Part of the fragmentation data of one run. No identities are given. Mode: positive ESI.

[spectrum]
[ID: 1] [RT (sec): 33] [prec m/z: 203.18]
# mz;abundance
203.1794;1.00
95.0858;0.60
133.1011;0.58
147.1170;0.56
119.0858;0.46
109.1012;0.39
64.9554;0.38
107.0860;0.36
105.0702;0.36
81.0704;0.27
161.1328;0.24
121.1014;0.23
123.1166;0.14
93.0703;0.11
91.0547;0.11
175.1480;0.09
129.0702;0.09
101.8793;0.06

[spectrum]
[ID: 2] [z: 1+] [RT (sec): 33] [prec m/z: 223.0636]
# mz;abundance
65.0118;1.00
207.0801;0.30
145.4016;0.19
147.7977;0.18
91.0580;0.18

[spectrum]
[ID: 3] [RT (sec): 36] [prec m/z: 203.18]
# mz;abundance
203.1799;1.00
95.0859;0.79
133.1012;0.69
147.1169;0.64
105.0702;0.63
109.1016;0.58
119.0855;0.53
107.0859;0.43
161.1323;0.27
81.0704;0.26
121.1017;0.25
175.1480;0.12
69.0705;0.11
91.0546;0.09

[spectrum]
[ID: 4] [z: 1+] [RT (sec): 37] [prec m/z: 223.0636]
# mz;abundance
65.0116;1.00
91.0576;0.40
55.9910;0.24
163.1114;0.22
108.0475;0.18
94.0248;0.17

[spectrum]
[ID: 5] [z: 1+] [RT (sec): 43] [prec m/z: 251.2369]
# mz;abundance
95.0859;1.00
81.0705;0.81
109.1013;0.52
69.0706;0.44
83.0859;0.39
67.0547;0.31
97.1017;0.24
123.1169;0.24
55.0549;0.24
135.1170;0.11
251.2357;0.10
121.1014;0.09
233.2271;0.09
137.1323;0.08
107.0861;0.07
93.0700;0.07
88.9197;0.07
233.1916;0.07

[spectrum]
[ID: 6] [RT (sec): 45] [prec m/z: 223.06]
# mz;abundance
91.0577;1.00
109.1012;0.72
207.0798;0.58
121.1017;0.57
114.1561;0.57
73.0474;0.54
81.0704;0.52
210.7506;0.50

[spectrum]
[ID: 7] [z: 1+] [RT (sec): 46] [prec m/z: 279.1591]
# mz;abundance
149.0232;1.00
64.9787;0.31
64.9756;0.08
57.0705;0.05
257.8012;0.04
167.1548;0.04

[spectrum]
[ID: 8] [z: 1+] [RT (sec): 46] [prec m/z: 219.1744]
# mz;abundance
219.1743;1.00
201.1637;0.24
95.0857;0.21
145.1012;0.12
205.1593;0.12
119.0859;0.12
81.0705;0.12
135.0806;0.11
203.1428;0.11
161.1320;0.10
121.1016;0.10
159.1171;0.09
105.0706;0.09
107.0858;0.08
133.1013;0.07
175.1485;0.07
123.1170;0.07
123.0806;0.07

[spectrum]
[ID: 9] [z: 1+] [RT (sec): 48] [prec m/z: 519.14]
# mz;abundance
299.0610;1.00
167.0553;0.68
91.0579;0.42
73.0474;0.31
149.0444;0.19
344.9750;0.16
281.0492;0.11
318.0448;0.10
272.8900;0.10
167.8066;0.10
115.0431;0.09
423.7020;0.08
77.8734;0.08

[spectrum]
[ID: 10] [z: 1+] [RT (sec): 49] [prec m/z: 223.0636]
# mz;abundance
155.9747;1.00
177.9564;0.64
156.9826;0.32
137.9641;0.20
159.9458;0.20
200.9724;0.19
153.9592;0.08
132.9588;0.08
114.9484;0.08
174.9929;0.07
102.9485;0.07
141.9352;0.05

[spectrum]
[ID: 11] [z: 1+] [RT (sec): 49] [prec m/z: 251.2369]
# mz;abundance
95.0857;1.00
81.0702;0.91
109.1012;0.40
83.0859;0.38
67.0547;0.38
69.0704;0.37
97.1014;0.31
251.2368;0.19
55.0548;0.18
121.1012;0.16
57.0705;0.15
135.1166;0.15
123.1166;0.14
155.9745;0.14
107.0858;0.11
111.1170;0.09
149.1320;0.09
137.1324;0.09

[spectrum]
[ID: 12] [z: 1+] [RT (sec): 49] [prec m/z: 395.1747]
# mz;abundance
98.0966;1.00
311.1163;0.49
182.1535;0.15
312.1194;0.05
99.0998;0.04

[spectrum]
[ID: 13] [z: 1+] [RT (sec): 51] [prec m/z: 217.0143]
# mz;abundance
157.0109;1.00
61.0113;0.12
139.0002;0.10
217.0141;0.04

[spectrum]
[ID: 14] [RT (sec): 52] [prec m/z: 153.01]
# mz;abundance
123.0084;1.00
109.0111;0.69
101.0136;0.43
79.0217;0.40
114.0031;0.16
141.0159;0.15
118.0162;0.10
61.0113;0.09
124.0059;0.07
148.9770;0.06
110.0189;0.06
139.0004;0.06
130.9665;0.06
132.0135;0.05
63.0071;0.04
71.9299;0.04

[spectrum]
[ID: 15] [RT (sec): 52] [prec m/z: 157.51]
# mz;abundance
116.0054;1.00
107.0001;0.98
97.9949;0.12
125.0026;0.10
117.0028;0.07
107.9977;0.07
86.0039;0.04

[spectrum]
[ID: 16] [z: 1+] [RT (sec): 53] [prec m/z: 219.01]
# mz;abundance
159.0064;1.00
157.0108;0.61
192.9620;0.41
134.9560;0.33
150.9509;0.27
61.0113;0.22
158.0139;0.13
152.9665;0.12
219.0096;0.12
178.9460;0.08
200.9991;0.07
201.1632;0.06
95.0858;0.06
168.9614;0.06
158.9536;0.06
174.9511;0.06
159.1163;0.05
135.0803;0.05

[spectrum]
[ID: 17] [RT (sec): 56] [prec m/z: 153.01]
# mz;abundance
123.0084;1.00
109.0110;0.68
79.0217;0.45
101.0137;0.42
141.0160;0.15
114.0030;0.14
61.0113;0.11
118.0163;0.11
124.0060;0.06
139.0005;0.05
122.9418;0.05
132.0134;0.05
110.0191;0.05
63.0070;0.04
150.9510;0.04
100.0056;0.04

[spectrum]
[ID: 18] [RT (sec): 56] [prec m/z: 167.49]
# mz;abundance
157.0109;1.00
134.9198;0.95
79.0217;0.59
78.0139;0.48
61.0113;0.37
62.9905;0.25
152.9302;0.25
88.9530;0.24
150.9509;0.24
134.9560;0.19
141.0159;0.18
139.0002;0.18
116.9094;0.16
90.9481;0.13
114.9863;0.13
71.9298;0.09
62.0191;0.09
72.9376;0.08

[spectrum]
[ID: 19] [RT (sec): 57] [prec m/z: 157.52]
# mz;abundance
116.0054;1.00
107.0000;0.89
125.0026;0.17
106.9925;0.16
97.9949;0.12
117.0029;0.06
107.9978;0.05
97.0080;0.05
61.0113;0.04
86.0040;0.04

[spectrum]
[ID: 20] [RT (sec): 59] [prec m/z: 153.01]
# mz;abundance
123.0083;1.00
109.0110;0.64
79.0217;0.43
101.0136;0.39
114.0030;0.17
141.0159;0.17
61.0113;0.11
118.0162;0.11
122.9417;0.06
139.0000;0.06
124.0058;0.06
132.0135;0.05
63.0070;0.05
150.9508;0.05
110.0187;0.05
72.9376;0.04
74.9314;0.04

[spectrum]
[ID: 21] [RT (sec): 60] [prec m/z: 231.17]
# mz;abundance
85.9801;1.00
114.0915;0.65
131.1178;0.12
170.9550;0.08
213.1594;0.08
148.9700;0.07
152.9441;0.06
74.9313;0.04

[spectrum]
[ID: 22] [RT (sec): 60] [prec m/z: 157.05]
# mz;abundance
116.0054;1.00
107.0000;0.87
157.0494;0.55
125.0026;0.15
106.9923;0.14
97.9949;0.11
97.0079;0.05
61.0113;0.05

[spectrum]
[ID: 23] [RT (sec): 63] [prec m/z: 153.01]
# mz;abundance
123.0083;1.00
109.0110;0.68
79.0217;0.43
101.0136;0.39
141.0158;0.14
114.0030;0.13
61.0113;0.11
118.0161;0.10
124.0060;0.06
139.0003;0.06
122.9417;0.06
110.0188;0.05
132.0131;0.05
63.0070;0.05
74.9313;0.05
107.0858;0.04

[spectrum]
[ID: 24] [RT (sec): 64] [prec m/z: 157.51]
# mz;abundance
116.0054;1.00
107.0001;0.87
125.0025;0.25
106.9923;0.23
97.9948;0.11
97.0079;0.08
117.0030;0.07
107.9977;0.05
61.0113;0.05
78.9975;0.04
86.0040;0.04

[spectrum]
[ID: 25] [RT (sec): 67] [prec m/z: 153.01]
# mz;abundance
123.0083;1.00
109.0110;0.68
79.0217;0.42
101.0136;0.38
114.0029;0.16
141.0159;0.15
118.0163;0.13
61.0113;0.12
124.0059;0.08
122.9416;0.06
107.0858;0.06
110.0191;0.06
139.0003;0.06
150.9509;0.05
74.9314;0.05
63.0070;0.05
72.9376;0.05
132.0134;0.05

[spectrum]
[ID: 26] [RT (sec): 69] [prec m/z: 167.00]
# mz;abundance
157.0108;1.00
134.9197;0.53
79.0217;0.37
61.0113;0.27
88.9530;0.25
78.0139;0.23
139.0001;0.19
141.0159;0.15
152.9303;0.14
150.9510;0.13
62.9905;0.13
116.9093;0.10
90.9481;0.09
134.9559;0.08
114.9864;0.07
71.9299;0.06
142.9668;0.06
107.0859;0.05

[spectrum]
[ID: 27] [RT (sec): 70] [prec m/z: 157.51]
# mz;abundance
116.0053;1.00
107.0001;0.84
125.0025;0.28
106.9923;0.26
97.9948;0.12
97.0079;0.08
117.0028;0.07
107.9977;0.05
61.0113;0.05
78.9975;0.04
86.0039;0.04

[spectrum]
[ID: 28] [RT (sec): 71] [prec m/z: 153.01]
# mz;abundance
123.0083;1.00
109.0110;0.65
79.0216;0.41
101.0136;0.40
141.0158;0.14
114.0031;0.13
118.0161;0.11
61.0113;0.11
124.0060;0.07
107.0857;0.07
74.9314;0.06
109.9588;0.06
132.0134;0.05
63.0070;0.05
72.9376;0.05
110.0086;0.05
130.9662;0.05
122.9419;0.04

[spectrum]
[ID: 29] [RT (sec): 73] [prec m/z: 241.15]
# mz;abundance
84.9601;1.00
162.9734;0.75
180.9839;0.38
114.0915;0.17
102.9705;0.06

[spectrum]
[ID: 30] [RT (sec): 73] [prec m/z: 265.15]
# mz;abundance
265.1520;1.00
142.9503;0.23
186.9403;0.06
79.0216;0.03
204.9651;0.02
204.9501;0.02
61.0112;0.02
205.9268;0.02
95.0857;0.01

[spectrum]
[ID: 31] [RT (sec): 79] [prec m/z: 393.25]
# mz;abundance
393.2471;1.00
149.0231;0.02
150.0264;0.01

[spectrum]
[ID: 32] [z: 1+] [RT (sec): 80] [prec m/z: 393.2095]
# mz;abundance
393.2072;1.00
149.0236;0.02
150.0262;0.01

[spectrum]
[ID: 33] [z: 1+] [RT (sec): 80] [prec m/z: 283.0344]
# mz;abundance
84.9601;1.00
223.0309;0.81
205.0204;0.40
162.9734;0.27
180.9840;0.21
102.9705;0.10
148.9578;0.10
89.0600;0.07
241.0419;0.07
166.9685;0.07
224.0338;0.04

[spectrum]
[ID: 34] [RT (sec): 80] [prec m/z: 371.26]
# mz;abundance
89.0601;1.00
114.0914;0.40
227.1750;0.36
133.0858;0.19
87.0444;0.04
131.1177;0.04

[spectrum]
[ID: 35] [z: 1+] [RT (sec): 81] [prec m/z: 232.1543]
# mz;abundance
114.0915;1.00
214.1434;0.27
132.1018;0.19
55.0549;0.06
115.0948;0.05
101.0600;0.05
96.0811;0.05

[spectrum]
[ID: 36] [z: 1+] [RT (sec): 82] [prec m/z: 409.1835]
# mz;abundance
409.1840;1.00
391.1932;0.30
233.0694;0.11
350.1849;0.08
122.0866;0.06
79.0215;0.06
220.0331;0.06

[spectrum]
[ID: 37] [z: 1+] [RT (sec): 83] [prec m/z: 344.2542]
# mz;abundance
114.0915;1.00
227.1750;0.34
131.1178;0.18
326.2434;0.15
228.1592;0.13
244.2016;0.13
327.2261;0.12
89.0600;0.08
96.0812;0.06
115.0948;0.04

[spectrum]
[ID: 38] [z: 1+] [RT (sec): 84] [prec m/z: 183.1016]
# mz;abundance
99.0443;1.00
125.0598;0.51
123.0805;0.46
137.0960;0.32
165.0908;0.29
183.1015;0.25
95.0859;0.25
155.1064;0.20
127.0753;0.18
97.0651;0.18
93.0702;0.18
98.0967;0.16
147.0802;0.15
119.0857;0.13
71.0497;0.13
81.0703;0.12
109.1014;0.12
113.9638;0.11

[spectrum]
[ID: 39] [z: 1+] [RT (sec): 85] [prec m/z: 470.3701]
# mz;abundance
114.0915;1.00
227.1750;0.85
470.3698;0.49
357.2856;0.46
244.2017;0.45
209.1646;0.42
340.2584;0.40
322.2487;0.34
453.3429;0.25
96.0811;0.22
131.1178;0.21
226.1912;0.20
452.3588;0.19
339.2755;0.13
228.1592;0.11
228.1792;0.08
113.1076;0.08
358.2878;0.07

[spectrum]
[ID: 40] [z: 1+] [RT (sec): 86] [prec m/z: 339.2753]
# mz;abundance
339.2750;1.00
114.0915;0.28
227.1750;0.12
96.0810;0.09
209.1646;0.05
203.0339;0.04
226.1911;0.04
113.1076;0.03
131.1180;0.03

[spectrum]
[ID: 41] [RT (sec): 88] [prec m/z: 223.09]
# mz;abundance
62.0191;1.00
223.0939;0.15
71.9298;0.14
61.0113;0.10
55.9351;0.09
118.9250;0.09
90.9481;0.08
72.9376;0.07
178.9460;0.06
134.9563;0.06
105.9172;0.04
89.9402;0.04
150.9510;0.04

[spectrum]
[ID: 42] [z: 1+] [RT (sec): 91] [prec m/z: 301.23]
# mz;abundance
114.0915;1.00
62.0191;0.20
115.0948;0.12
131.1178;0.07
227.1751;0.05

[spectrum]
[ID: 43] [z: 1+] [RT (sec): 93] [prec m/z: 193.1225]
# mz;abundance
175.1115;1.00
193.1221;0.99
109.0650;0.94
151.1117;0.42
81.0703;0.38
119.0856;0.37
147.1167;0.30
135.0804;0.27
133.1012;0.22
137.0959;0.21
83.0496;0.20
160.0882;0.19
105.0700;0.18
61.0112;0.17
123.0803;0.17
57.0341;0.16
107.0856;0.15
137.0601;0.15

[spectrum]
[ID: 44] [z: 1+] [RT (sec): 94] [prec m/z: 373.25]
# mz;abundance
114.0915;1.00
227.1751;0.45
228.1588;0.15
115.0949;0.10
131.1179;0.09
228.1787;0.09
96.0811;0.04

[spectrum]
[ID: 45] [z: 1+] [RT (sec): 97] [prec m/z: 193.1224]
# mz;abundance
175.1115;1.00
193.1221;0.91
109.0650;0.79
151.1117;0.35
119.0857;0.34
147.1167;0.30
135.0803;0.27
81.0703;0.27
137.0959;0.22
160.0882;0.16
83.0495;0.15
105.0701;0.15
63.9169;0.14
57.0342;0.14
133.1013;0.13
123.0804;0.13
107.0859;0.13
137.0598;0.12

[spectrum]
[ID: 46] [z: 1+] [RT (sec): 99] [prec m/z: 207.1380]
# mz;abundance
95.0859;1.00
123.0805;0.78
149.0960;0.40
161.1324;0.24
119.0857;0.23
207.1378;0.21
189.1274;0.18
107.0858;0.18
67.0548;0.16
149.0232;0.16
121.1013;0.15
147.1167;0.15
85.0653;0.13
165.1273;0.13
105.0702;0.10
133.1012;0.07
123.1169;0.07
93.0702;0.07

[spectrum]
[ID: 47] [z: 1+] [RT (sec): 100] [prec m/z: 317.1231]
# mz;abundance
111.0442;1.00
87.0444;0.96
101.0600;0.85
115.0391;0.53
129.0545;0.34
83.0496;0.26
55.0549;0.25
199.1334;0.09
203.0909;0.06
112.0474;0.06
147.0651;0.05
171.0651;0.05
57.0340;0.04

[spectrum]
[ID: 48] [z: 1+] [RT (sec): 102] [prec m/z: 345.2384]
# mz;abundance
114.0914;1.00
228.1590;0.55
327.2272;0.24
132.1018;0.17
245.1856;0.14
227.1749;0.08
96.0811;0.06
229.1627;0.05

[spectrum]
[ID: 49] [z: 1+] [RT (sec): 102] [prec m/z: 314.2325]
# mz;abundance
72.0813;1.00
123.1168;0.26
314.2320;0.24
81.0704;0.07
98.0965;0.05

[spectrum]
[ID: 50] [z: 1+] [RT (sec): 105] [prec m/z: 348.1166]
# mz;abundance
348.1157;1.00
172.0581;0.11
114.0912;0.05
217.0583;0.02
287.1012;0.02
79.0217;0.02
305.1100;0.02
121.0653;0.02
287.8899;0.02
134.0051;0.01
57.8915;0.01

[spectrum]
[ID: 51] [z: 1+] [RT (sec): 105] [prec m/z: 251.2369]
# mz;abundance
95.0858;1.00
81.0703;0.91
109.1013;0.46
83.0859;0.39
69.0704;0.39
67.0548;0.34
97.1014;0.30
55.0549;0.24
121.1012;0.21
123.1167;0.21
57.0706;0.16
93.0703;0.14
251.2371;0.13
107.0858;0.12
135.1167;0.10
79.0216;0.10
233.2255;0.10
137.1326;0.09

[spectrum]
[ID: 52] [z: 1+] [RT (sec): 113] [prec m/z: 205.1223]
# mz;abundance
177.1272;1.00
205.1221;0.62
159.1166;0.24
121.0648;0.20
135.1168;0.18
107.0857;0.17
163.1116;0.15
93.0702;0.13
135.0804;0.13
84.9601;0.11
149.1324;0.11
121.1012;0.10
69.0341;0.10
178.1306;0.10
187.1115;0.08
145.1010;0.07
83.0496;0.07
119.0855;0.07

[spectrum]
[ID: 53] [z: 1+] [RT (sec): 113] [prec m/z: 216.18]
# mz;abundance
114.0915;1.00
157.0108;0.60
115.0949;0.14
131.1179;0.08
61.0113;0.06

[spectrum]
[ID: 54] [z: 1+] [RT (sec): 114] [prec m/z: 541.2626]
# mz;abundance
541.2623;1.00
233.0697;0.10
277.0958;0.06
251.0802;0.02
207.0552;0.02
362.3436;0.02
321.1234;0.02
53.8937;0.02
189.0434;0.02
418.3895;0.02
110.0405;0.02
52.9516;0.01
147.9019;0.01
56.9130;0.01

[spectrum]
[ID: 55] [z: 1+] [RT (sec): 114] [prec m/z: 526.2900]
# mz;abundance
526.2913;1.00
72.0813;0.05

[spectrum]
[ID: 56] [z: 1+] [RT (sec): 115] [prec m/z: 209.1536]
# mz;abundance
125.0961;1.00
149.0958;0.35
209.1533;0.33
151.1116;0.32
107.0857;0.31
121.1012;0.25
97.1015;0.25
191.1430;0.24
203.9379;0.22
153.0909;0.21
149.1323;0.17
163.1480;0.17
135.0802;0.15
186.9269;0.15
83.0496;0.13
95.0858;0.13
113.0598;0.12
69.0340;0.12

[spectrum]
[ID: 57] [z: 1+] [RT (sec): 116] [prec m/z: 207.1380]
# mz;abundance
95.0858;1.00
123.0805;0.89
149.0959;0.44
207.1377;0.28
119.0856;0.27
161.1323;0.26
189.1272;0.23
107.0857;0.21
121.1012;0.18
147.1167;0.17
85.0652;0.15
67.0548;0.14
165.1273;0.12
123.1167;0.12
105.0701;0.10
93.0702;0.07
133.1011;0.07
137.0960;0.06

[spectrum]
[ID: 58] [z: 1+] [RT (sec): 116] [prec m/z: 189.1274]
# mz;abundance
189.1272;1.00
119.0856;0.28
147.1167;0.25
161.1323;0.25
174.1037;0.22
171.1166;0.20
147.0802;0.17
133.1011;0.13
105.0701;0.13
156.0932;0.10
161.0960;0.08
69.0340;0.08
144.9471;0.07
131.0854;0.07
133.0647;0.05
143.0854;0.05
79.0217;0.05
145.1013;0.05

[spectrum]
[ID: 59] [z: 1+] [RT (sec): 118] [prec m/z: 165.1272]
# mz;abundance
165.1274;1.00
107.0859;0.38
95.0496;0.33
123.0806;0.29
119.0857;0.25
123.1169;0.24
109.0651;0.19
147.0804;0.18
95.0859;0.15
81.0704;0.14
84.9602;0.11
147.1168;0.10
141.0565;0.10
121.1014;0.09
56.9655;0.09
105.0702;0.08
67.0549;0.08
136.1202;0.07

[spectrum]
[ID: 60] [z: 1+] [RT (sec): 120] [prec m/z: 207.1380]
# mz;abundance
95.0858;1.00
123.0804;0.85
149.0959;0.47
207.1376;0.31
161.1323;0.28
119.0855;0.26
189.1271;0.22
107.0857;0.21
121.1012;0.18
147.1167;0.17
165.1272;0.15
85.0652;0.14
67.0547;0.13
105.0701;0.12
123.1167;0.09
133.1009;0.08
137.0962;0.07
124.0836;0.06

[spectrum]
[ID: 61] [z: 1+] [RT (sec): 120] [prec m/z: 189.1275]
# mz;abundance
189.1271;1.00
119.0856;0.37
147.1166;0.30
161.1323;0.30
133.1012;0.24
174.1037;0.22
147.0802;0.20
105.0701;0.18
144.9470;0.18
171.1167;0.15
79.0217;0.12
161.0955;0.09
156.0935;0.08
131.0852;0.08
81.0703;0.08
107.0857;0.07
95.0859;0.07
69.0340;0.07

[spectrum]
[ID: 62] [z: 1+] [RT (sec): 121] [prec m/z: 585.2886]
# mz;abundance
585.2899;1.00
526.2896;0.21
233.0698;0.19
527.2949;0.08
114.0912;0.06
185.8147;0.05
366.3655;0.05
217.9949;0.05
66.0480;0.05
118.8986;0.05
160.8954;0.05
142.1549;0.04

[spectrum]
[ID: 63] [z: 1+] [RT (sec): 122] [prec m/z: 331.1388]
# mz;abundance
111.0442;1.00
101.0599;0.85
83.0495;0.27
129.0545;0.24
55.0549;0.24
112.0475;0.04

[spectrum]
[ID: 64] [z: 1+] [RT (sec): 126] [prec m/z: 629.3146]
# mz;abundance
629.3149;1.00
64.0350;0.47
64.0379;0.07
272.2106;0.04
454.4013;0.04
300.8431;0.04
583.1226;0.04
166.8154;0.03

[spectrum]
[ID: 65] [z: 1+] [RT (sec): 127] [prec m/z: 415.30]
# mz;abundance
114.0914;1.00
228.1589;0.24
115.0948;0.11
245.1855;0.07
229.1624;0.06
227.1749;0.06
341.2408;0.05
132.1017;0.04

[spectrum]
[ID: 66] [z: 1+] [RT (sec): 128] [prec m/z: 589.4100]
# mz;abundance
589.4120;1.00
64.8006;0.01

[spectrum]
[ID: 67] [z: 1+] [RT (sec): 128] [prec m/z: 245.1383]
# mz;abundance
97.1015;1.00
125.0961;0.94
83.0860;0.35
107.0858;0.25
55.0549;0.25
189.1119;0.20
57.0342;0.20
67.0548;0.17
171.1014;0.12
245.1377;0.08
135.0803;0.08
69.0341;0.08
88.9529;0.08
79.0547;0.08
81.0703;0.08
185.9642;0.07
166.9953;0.07
98.1048;0.07

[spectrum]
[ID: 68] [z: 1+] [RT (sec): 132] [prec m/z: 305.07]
# mz;abundance
245.0692;1.00
227.0586;0.66
263.0797;0.30
209.0479;0.09
114.0916;0.08
246.0725;0.07
228.0616;0.04

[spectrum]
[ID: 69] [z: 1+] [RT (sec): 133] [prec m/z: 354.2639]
# mz;abundance
72.0812;1.00
354.2631;0.34
123.1168;0.15
201.1117;0.08
154.1587;0.07
98.0967;0.06

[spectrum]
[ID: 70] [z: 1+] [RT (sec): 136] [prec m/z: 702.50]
# mz;abundance
701.4926;1.00
702.4957;0.83

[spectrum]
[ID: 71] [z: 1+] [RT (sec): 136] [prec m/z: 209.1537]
# mz;abundance
135.1167;1.00
109.1014;0.68
107.0857;0.61
151.1116;0.49
121.1012;0.45
149.1323;0.39
191.1427;0.38
93.0702;0.38
153.0909;0.31
209.1532;0.31
83.0495;0.28
95.0858;0.27
133.1011;0.24
109.0650;0.23
125.0961;0.21
163.1480;0.21
69.0704;0.18
69.0340;0.18

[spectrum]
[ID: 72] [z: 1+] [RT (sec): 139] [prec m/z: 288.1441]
# mz;abundance
125.0961;1.00
97.1015;0.80
57.0342;0.38
189.1120;0.31
83.0860;0.26
107.0857;0.22
171.1013;0.18
55.0549;0.16
67.0548;0.12
135.0802;0.08
69.0341;0.07
81.0702;0.07
79.0547;0.07
126.0996;0.06
153.0907;0.06
118.0501;0.05
93.0703;0.05
170.1539;0.05

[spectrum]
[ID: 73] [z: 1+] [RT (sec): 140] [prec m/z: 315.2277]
# mz;abundance
114.0914;1.00
100.0759;0.20
214.1434;0.17
118.0863;0.09
231.1697;0.08
101.0599;0.06
115.0951;0.04

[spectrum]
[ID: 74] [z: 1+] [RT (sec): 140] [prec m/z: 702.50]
# mz;abundance
702.4959;1.00
674.7953;0.01
198.8692;0.01
587.1934;0.01
319.6737;0.01
212.8234;0.01
52.8934;0.01

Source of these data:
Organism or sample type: Euphorbiaceae
Mass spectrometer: Q-Exactive Plus
Preparation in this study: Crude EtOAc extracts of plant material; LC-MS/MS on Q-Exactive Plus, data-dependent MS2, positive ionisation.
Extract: ethyl acetate
Material: plant crude extract
Setting: New Caledonia
Method: Q-Exactive Plus, ddMS2, positive mode
Data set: New Caledonian Euphorbiaceae part2
MassIVE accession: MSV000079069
